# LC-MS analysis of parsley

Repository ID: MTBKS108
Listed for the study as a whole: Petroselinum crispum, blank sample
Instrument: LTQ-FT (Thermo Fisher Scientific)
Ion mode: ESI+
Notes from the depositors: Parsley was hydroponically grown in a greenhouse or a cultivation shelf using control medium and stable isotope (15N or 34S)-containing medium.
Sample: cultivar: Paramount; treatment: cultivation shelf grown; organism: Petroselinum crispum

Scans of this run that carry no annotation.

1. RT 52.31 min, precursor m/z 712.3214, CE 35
{437.3683, 5} | {536.3581, 6} | {547.4668, 5} | {548.3591, 8} | {565.3922, 46} | {566.3901, 49} | {583.3265, 37} | {584.3987, 5} | {667.4059, 38} | {668.4498, 12} | {676.3445, 25} | {677.4649, 9} | {693.4580, 8} | {694.4265, 66} | {695.4955, 100}

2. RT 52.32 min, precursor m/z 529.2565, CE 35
{261.2642, 18} | {382.3405, 4} | {471.4224, 45} | {511.3611, 100}

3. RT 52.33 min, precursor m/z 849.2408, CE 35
{271.1509, 51} | {433.1862, 8} | {519.1804, 100} | {565.3295, 8} | {583.2838, 5} | {787.2697, 24} | {813.4044, 10} | {830.4103, 12} | {831.3404, 63}

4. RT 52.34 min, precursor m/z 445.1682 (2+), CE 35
{307.0654, 4} | {308.1314, 16} | {329.2249, 5} | {362.8715, 10} | {371.6840, 100} | {372.3255, 7} | {379.8490, 5} | {380.7079, 16} | {398.6617, 6} | {407.7149, 11} | {427.2288, 4} | {435.4234, 11} | {436.2449, 94} | {564.3226, 16}

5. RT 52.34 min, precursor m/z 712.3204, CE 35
{536.3855, 13} | {547.5126, 4} | {548.3649, 12} | {564.6125, 7} | {565.4680, 43} | {566.4356, 63} | {582.4534, 7} | {583.3127, 45} | {667.2746, 39} | {668.3967, 12} | {676.3941, 22} | {677.3502, 14} | {693.5657, 19} | {694.5563, 86} | {695.4599, 100}

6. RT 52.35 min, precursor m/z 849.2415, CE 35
{271.1918, 45} | {433.1329, 7} | {475.2251, 4} | {519.1657, 100} | {565.2196, 12} | {583.2433, 7} | {763.3456, 4} | {787.3019, 18} | {812.5181, 6} | {813.3307, 6} | {830.7603, 33} | {831.4432, 51}

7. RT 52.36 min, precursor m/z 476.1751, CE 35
{154.9412, 6} | {170.0321, 17} | {178.9439, 5} | {211.0125, 100} | {319.1951, 23} | {405.2756, 9} | {422.9222, 10} | {441.0137, 25} | {458.5198, 9} | {459.1913, 16}

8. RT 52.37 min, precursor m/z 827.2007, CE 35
{271.0641, 63} | {433.2057, 8} | {501.2327, 4} | {519.2018, 100} | {579.3483, 5} | {651.1578, 5} | {809.2805, 4}

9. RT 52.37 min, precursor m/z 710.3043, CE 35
{405.3715, 5} | {546.3582, 7} | {563.2906, 16} | {565.3708, 6} | {581.4259, 38} | {583.3555, 21} | {617.4508, 7} | {635.4163, 8} | {648.4257, 4} | {666.4291, 100} | {674.4516, 5} | {691.5512, 16} | {692.4026, 31} | {693.4819, 9}

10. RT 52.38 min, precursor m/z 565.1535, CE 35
{271.0680, 100} | {433.0887, 38} | {435.2555, 5}

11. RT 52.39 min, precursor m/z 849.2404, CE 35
{271.1300, 47} | {433.2112, 7} | {519.2567, 100} | {547.2673, 4} | {561.1285, 4} | {565.3261, 10} | {583.2495, 7} | {787.2878, 26} | {813.3143, 6} | {830.4328, 13} | {831.3034, 60}

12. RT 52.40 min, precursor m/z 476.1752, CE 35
{170.0638, 17} | {179.1069, 7} | {211.0833, 100} | {319.1747, 20} | {405.1250, 7} | {423.1963, 8} | {440.3882, 4} | {441.1942, 13} | {458.4660, 9} | {459.2262, 17}

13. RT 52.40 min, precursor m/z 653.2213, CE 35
{271.0997, 100} | {272.1101, 98} | {273.1427, 11} | {323.1797, 4} | {379.3943, 7} | {433.2200, 5} | {434.1636, 5} | {519.1824, 27} | {520.1960, 98} | {521.3216, 27} | {566.2480, 9} | {634.4769, 6} | {635.4689, 5}

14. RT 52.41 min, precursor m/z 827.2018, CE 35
{271.1200, 57} | {433.1376, 9} | {519.1582, 100} | {579.2731, 4} | {741.3030, 5} | {809.3276, 4}

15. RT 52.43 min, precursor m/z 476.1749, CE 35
{155.0671, 4} | {170.0069, 13} | {179.0880, 7} | {211.1244, 100} | {319.1008, 23} | {405.1282, 8} | {423.1747, 6} | {441.1140, 16} | {458.5276, 8} | {459.1652, 18}

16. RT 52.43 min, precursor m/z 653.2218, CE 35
{271.0870, 92} | {272.0695, 100} | {273.1935, 15} | {313.0657, 5} | {379.2971, 6} | {434.2681, 5} | {476.2650, 5} | {519.3378, 32} | {520.2172, 91} | {521.2038, 21} | {566.1912, 8} | {635.1717, 5}

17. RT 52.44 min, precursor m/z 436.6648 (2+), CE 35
{299.6412, 4} | {308.2225, 9} | {321.1319, 4} | {362.8347, 20} | {363.7288, 18} | {371.8380, 10} | {372.7369, 14} | {398.8809, 9} | {427.4249, 100} | {428.3971, 5} | {564.2812, 8}

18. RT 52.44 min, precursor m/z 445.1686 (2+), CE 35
{307.4220, 6} | {308.1262, 14} | {329.2180, 5} | {362.8471, 14} | {371.7404, 100} | {379.9214, 11} | {380.7490, 18} | {398.7808, 6} | {407.8246, 12} | {427.4046, 8} | {435.3746, 13} | {436.2008, 78} | {436.8265, 5} | {564.2689, 21}

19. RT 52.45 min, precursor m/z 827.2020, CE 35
{271.0646, 64} | {291.2094, 6} | {433.2620, 6} | {475.1586, 4} | {519.1607, 100} | {557.1041, 4} | {579.3444, 5} | {808.4833, 7} | {809.3201, 6}

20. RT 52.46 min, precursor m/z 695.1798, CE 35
{299.1082, 8} | {315.1866, 100} | {563.2306, 50}

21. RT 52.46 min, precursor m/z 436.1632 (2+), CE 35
{308.2401, 7} | {362.8072, 23} | {371.7874, 11} | {389.8542, 4} | {398.7777, 10} | {427.3097, 100} | {564.2349, 7}

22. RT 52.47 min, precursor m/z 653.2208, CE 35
{271.1571, 100} | {272.0697, 74} | {273.1456, 11} | {404.2653, 5} | {434.2423, 5} | {519.3366, 24} | {520.2222, 84} | {521.2125, 17} | {566.2968, 5}

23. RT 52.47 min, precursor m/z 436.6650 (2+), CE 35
{308.1487, 11} | {362.8773, 19} | {363.7645, 14} | {371.7962, 8} | {372.6732, 8} | {398.8160, 10} | {427.4090, 100} | {428.3879, 6} | {564.2051, 8}

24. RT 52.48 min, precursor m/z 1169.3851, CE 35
{896.8727, 36} | {925.6073, 68} | {956.4086, 51} | {1013.2959, 75} | {1037.6611, 29} | {1047.5034, 75} | {1098.1001, 100} | {1132.9744, 68} | {1137.0149, 34} | {1138.5952, 48} | {1145.2827, 31} | {1151.0952, 88}

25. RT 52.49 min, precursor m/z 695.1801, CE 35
{299.2540, 8} | {315.1542, 100} | {447.3077, 5} | {563.2295, 53}

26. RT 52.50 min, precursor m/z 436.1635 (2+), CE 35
{308.2387, 8} | {362.7869, 20} | {371.6701, 9} | {398.7968, 8} | {427.3157, 100} | {564.2829, 9}

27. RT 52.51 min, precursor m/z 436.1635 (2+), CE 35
{299.6936, 5} | {308.1533, 14} | {321.1956, 5} | {362.8175, 23} | {363.7390, 23} | {371.9362, 12} | {372.6755, 11} | {398.8452, 10} | {427.3969, 100} | {428.3066, 7} | {564.1772, 11}

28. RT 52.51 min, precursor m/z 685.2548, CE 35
{564.2486, 7} | {623.2324, 10} | {641.3232, 100} | {666.5293, 5} | {667.3715, 9}

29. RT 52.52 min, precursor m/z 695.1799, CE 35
{299.1200, 7} | {315.1505, 100} | {447.2927, 5} | {563.2144, 50}

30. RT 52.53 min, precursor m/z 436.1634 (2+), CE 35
{308.0919, 11} | {362.6583, 19} | {371.6534, 11} | {398.6981, 7} | {427.3196, 100} | {564.2762, 10}

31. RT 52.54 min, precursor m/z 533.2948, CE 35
{177.1189, 7} | {219.0702, 13} | {221.1901, 8} | {271.0577, 9} | {308.1786, 11} | {321.0156, 7} | {325.3318, 13} | {327.2316, 8} | {341.3413, 10} | {353.2717, 57} | {371.1930, 26} | {379.1103, 8} | {401.0826, 7} | {403.2797, 15} | {405.2308, 8} | {459.3681, 17} | {460.4241, 7} | {468.7798, 27} | {479.3244, 8} | {488.1705, 9} | {489.2977, 14} | {497.4056, 10} | {498.2129, 7} | {503.3788, 10} | {508.3451, 6} | {515.2468, 100} | {516.0889, 10} | {524.2649, 20}

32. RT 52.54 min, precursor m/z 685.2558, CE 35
{498.4838, 6} | {520.2950, 5} | {623.3720, 9} | {641.3436, 100} | {667.4583, 9}

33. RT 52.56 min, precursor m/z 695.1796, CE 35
{299.1343, 6} | {315.1324, 100} | {316.1215, 10} | {447.2263, 4} | {563.1409, 52} | {564.1736, 9}

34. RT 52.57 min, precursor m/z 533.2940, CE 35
{200.9997, 5} | {203.1795, 7} | {221.1427, 9} | {271.2088, 9} | {307.0587, 5} | {308.0740, 12} | {324.9397, 9} | {339.2925, 7} | {341.4016, 7} | {353.2340, 100} | {371.2950, 13} | {391.4454, 13} | {403.1837, 9} | {406.0884, 7} | {411.2996, 9} | {451.7333, 14} | {459.4874, 10} | {468.4904, 14} | {473.0007, 8} | {489.3214, 6} | {490.3127, 5} | {497.4803, 6} | {508.2831, 6} | {509.2095, 5} | {515.1038, 93} | {515.9652, 10} | {517.5467, 9} | {523.8708, 40}

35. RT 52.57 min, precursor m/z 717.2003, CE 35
{203.0045, 5} | {274.2185, 100} | {275.2931, 22} | {292.1871, 20} | {293.1029, 8} | {305.6996, 5} | {423.6668, 8} | {435.0520, 6} | {450.4007, 5} | {491.3857, 6} | {494.3502, 7} | {519.3565, 6} | {538.2452, 30} | {540.3755, 5} | {541.3377, 15} | {569.7454, 9} | {570.6188, 7} | {584.1169, 6} | {585.2526, 20} | {588.5030, 15} | {633.1231, 8} | {639.0611, 7} | {647.3176, 8} | {673.4509, 7} | {680.1964, 16} | {685.2852, 25} | {698.4177, 29} | {699.2819, 25}

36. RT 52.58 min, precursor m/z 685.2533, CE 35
{564.4022, 5} | {623.4099, 10} | {641.3392, 100} | {667.2537, 10}

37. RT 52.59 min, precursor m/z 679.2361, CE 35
{532.3813, 7} | {550.2980, 100} | {661.3133, 25}

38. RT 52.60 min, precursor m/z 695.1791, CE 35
{299.1172, 7} | {315.1607, 100} | {316.1905, 11} | {447.1776, 4} | {563.1247, 51} | {564.1956, 10}

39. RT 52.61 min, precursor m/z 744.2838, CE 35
{271.3223, 29} | {272.2106, 14} | {307.2792, 10} | {388.3405, 7} | {411.2182, 12} | {432.1699, 10} | {433.2872, 20} | {434.9971, 11} | {437.4781, 7} | {458.4125, 13} | {582.2918, 18} | {595.4555, 7} | {596.3830, 11} | {597.3342, 16} | {602.6336, 9} | {611.6103, 8} | {615.4874, 9} | {653.9785, 7} | {656.4921, 13} | {657.3633, 8} | {669.4437, 12} | {693.9832, 8} | {695.0377, 16} | {699.4344, 12} | {700.5561, 16} | {708.5489, 12} | {725.4333, 34} | {726.4557, 100}

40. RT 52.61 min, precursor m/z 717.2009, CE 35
{203.0994, 5} | {218.0792, 5} | {271.1311, 10} | {274.1588, 100} | {275.2639, 17} | {292.2772, 7} | {493.9703, 6} | {496.8983, 10} | {538.3593, 23} | {540.0973, 6} | {563.7324, 13} | {569.4830, 6} | {570.3277, 15} | {585.3193, 14} | {588.3273, 14} | {594.5728, 5} | {596.3928, 6} | {626.8121, 7} | {640.7941, 16} | {655.1779, 5} | {669.6061, 6} | {673.4872, 18} | {680.9643, 8} | {685.5139, 17} | {687.9881, 10} | {698.2560, 22} | {699.4114, 41} | {700.3427, 5}

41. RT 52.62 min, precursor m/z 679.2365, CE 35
{532.3370, 9} | {550.3477, 100} | {661.3295, 30}

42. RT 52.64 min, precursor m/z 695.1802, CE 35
{299.0730, 7} | {315.1898, 100} | {316.1863, 16} | {447.1665, 4} | {563.1619, 53} | {564.2314, 15}

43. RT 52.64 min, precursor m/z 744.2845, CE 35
{220.9322, 23} | {271.0854, 19} | {272.1882, 43} | {314.2329, 31} | {367.2518, 14} | {422.4258, 19} | {434.1981, 26} | {451.5403, 22} | {454.1226, 14} | {471.3735, 19} | {490.3759, 21} | {508.3165, 41} | {535.5532, 18} | {561.3046, 18} | {566.4392, 13} | {581.3978, 14} | {596.3243, 14} | {597.2867, 19} | {608.3598, 16} | {615.2714, 61} | {631.8249, 23} | {665.5961, 12} | {668.5799, 14} | {698.1262, 14} | {706.3791, 13} | {708.5959, 46} | {725.6631, 100} | {726.5104, 75}

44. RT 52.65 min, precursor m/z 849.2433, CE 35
{271.0444, 46} | {272.0501, 5} | {433.0818, 7} | {519.2073, 100} | {520.2897, 12} | {565.2427, 5} | {583.1681, 5} | {787.2558, 11} | {831.1878, 39} | {832.3074, 9}

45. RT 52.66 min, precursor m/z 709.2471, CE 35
{315.1144, 9} | {322.1509, 10} | {323.1500, 6} | {518.3651, 5} | {529.3641, 5} | {544.6462, 4} | {547.4227, 8} | {561.3578, 5} | {579.3621, 5} | {580.4544, 8} | {633.5632, 14} | {634.2062, 9} | {638.1678, 4} | {647.4965, 20} | {663.5775, 8} | {677.6973, 5} | {678.8917, 6} | {690.3613, 7} | {691.5827, 100}

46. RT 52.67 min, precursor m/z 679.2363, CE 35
{328.2259, 5} | {532.3710, 5} | {550.3521, 100} | {635.3322, 6} | {661.3777, 28}

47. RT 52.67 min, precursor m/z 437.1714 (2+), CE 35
{179.1292, 5} | {299.6196, 23} | {308.1124, 24} | {321.1824, 10} | {362.7916, 19} | {363.7302, 100} | {371.9052, 29} | {372.7549, 54} | {390.6677, 6} | {398.9651, 12} | {399.7214, 13} | {419.3671, 5} | {427.4580, 91} | {428.3263, 37} | {564.2563, 12} | {565.2819, 7} | {566.2578, 8} | {582.3836, 4}

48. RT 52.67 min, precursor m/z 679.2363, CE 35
{532.4684, 5} | {550.3549, 100} | {551.4494, 35} | {661.3814, 27} | {662.3369, 11}

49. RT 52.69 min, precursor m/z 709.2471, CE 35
{272.0862, 5} | {307.1804, 6} | {315.0873, 14} | {322.3277, 13} | {323.1856, 10} | {339.1651, 4} | {351.2306, 5} | {401.3705, 15} | {410.2778, 5} | {469.4548, 7} | {504.0524, 5} | {547.5950, 7} | {557.0671, 5} | {563.5458, 7} | {571.9127, 4} | {579.4316, 19} | {580.3786, 12} | {618.4218, 13} | {641.3790, 5} | {647.5106, 22} | {663.6823, 9} | {664.6873, 6} | {665.4979, 15} | {679.2028, 8} | {679.8844, 4} | {690.4374, 9} | {691.4776, 100} | {700.6264, 7}

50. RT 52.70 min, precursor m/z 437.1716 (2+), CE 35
{299.5585, 18} | {308.1357, 22} | {321.2569, 11} | {362.8640, 21} | {363.7512, 100} | {371.8784, 18} | {372.7281, 57} | {398.9076, 10} | {399.7645, 13} | {419.3794, 4} | {427.4424, 78} | {428.3407, 36} | {564.2614, 16} | {565.2844, 5} | {566.3063, 6}

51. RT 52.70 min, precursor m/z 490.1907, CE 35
{169.0526, 5} | {183.9760, 19} | {193.1220, 19} | {225.1056, 100} | {333.1971, 15} | {343.3272, 29} | {344.2978, 7} | {419.2838, 5} | {437.2505, 6} | {454.9394, 9} | {471.4151, 6} | {472.4204, 39} | {473.3383, 17}
